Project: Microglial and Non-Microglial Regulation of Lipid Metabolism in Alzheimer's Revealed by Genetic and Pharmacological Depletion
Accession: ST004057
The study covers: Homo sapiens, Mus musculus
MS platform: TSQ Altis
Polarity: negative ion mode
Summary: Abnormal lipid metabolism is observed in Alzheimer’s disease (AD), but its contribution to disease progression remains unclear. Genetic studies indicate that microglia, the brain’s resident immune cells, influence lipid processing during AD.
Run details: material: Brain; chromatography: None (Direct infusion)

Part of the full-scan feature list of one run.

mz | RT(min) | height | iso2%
644.8 | 0.84 | 6.2e4 | -
870.1 | 0.84 | 6.0e4 | -
696.2 | 0.84 | 5.5e4 | -
960.0 | 0.84 | 5.3e4 | -
676.7 | 0.84 | 5.3e4 | -
977.1 | 0.84 | 5.2e4 | -
702.1 | 0.86 | 8.0e4 | -
888.9 | 0.86 | 7.8e4 | -
615.4 | 0.86 | 6.3e4 | -
828.3 | 0.86 | 6.1e4 | -
867.4 | 0.86 | 5.6e4 | -
975.1 | 0.86 | 5.5e4 | -
901.1 | 0.86 | 5.4e4 | -
642.7 | 0.86 | 4.8e4 | -
750.1 | 0.87 | 1.2e5 | -
986.8 | 0.87 | 1.0e5 | -
725.8 | 0.87 | 8.9e4 | -
739.1 | 0.87 | 8.3e4 | -
699.1 | 0.87 | 8.0e4 | -
704.9 | 0.87 | 6.4e4 | -
604.9 | 0.87 | 6.3e4 | -
692.0 | 0.87 | 6.2e4 | -
641.8 | 0.87 | 6.0e4 | -
644.3 | 0.87 | 5.8e4 | -
816.6 | 0.88 | 1.1e5 | -
777.9 | 0.88 | 7.4e4 | -
829.0 | 0.88 | 7.3e4 | -
933.2 | 0.88 | 7.1e4 | -
713.0 | 0.88 | 6.7e4 | -
605.3 | 0.88 | 6.6e4 | -
696.7 | 0.88 | 6.3e4 | -
906.6 | 0.88 | 5.4e4 | -
985.5 | 0.88 | 4.6e4 | -
947.8 | 0.88 | 3.8e4 | -
684.3 | 0.90 | 1.1e5 | -
820.3 | 0.90 | 7.1e4 | -
671.8 | 0.90 | 5.5e4 | -
976.4 | 0.90 | 4.8e4 | -
608.6 | 0.90 | 3.3e4 | -
924.9 | 0.91 | 7.0e4 | -
968.3 | 0.92 | 5.2e4 | -
638.9 | 0.94 | 6.4e4 | -
802.3 | 0.94 | 6.0e4 | -
894.5 | 0.95 | 7.4e4 | -
805.8 | 0.95 | 6.9e4 | -
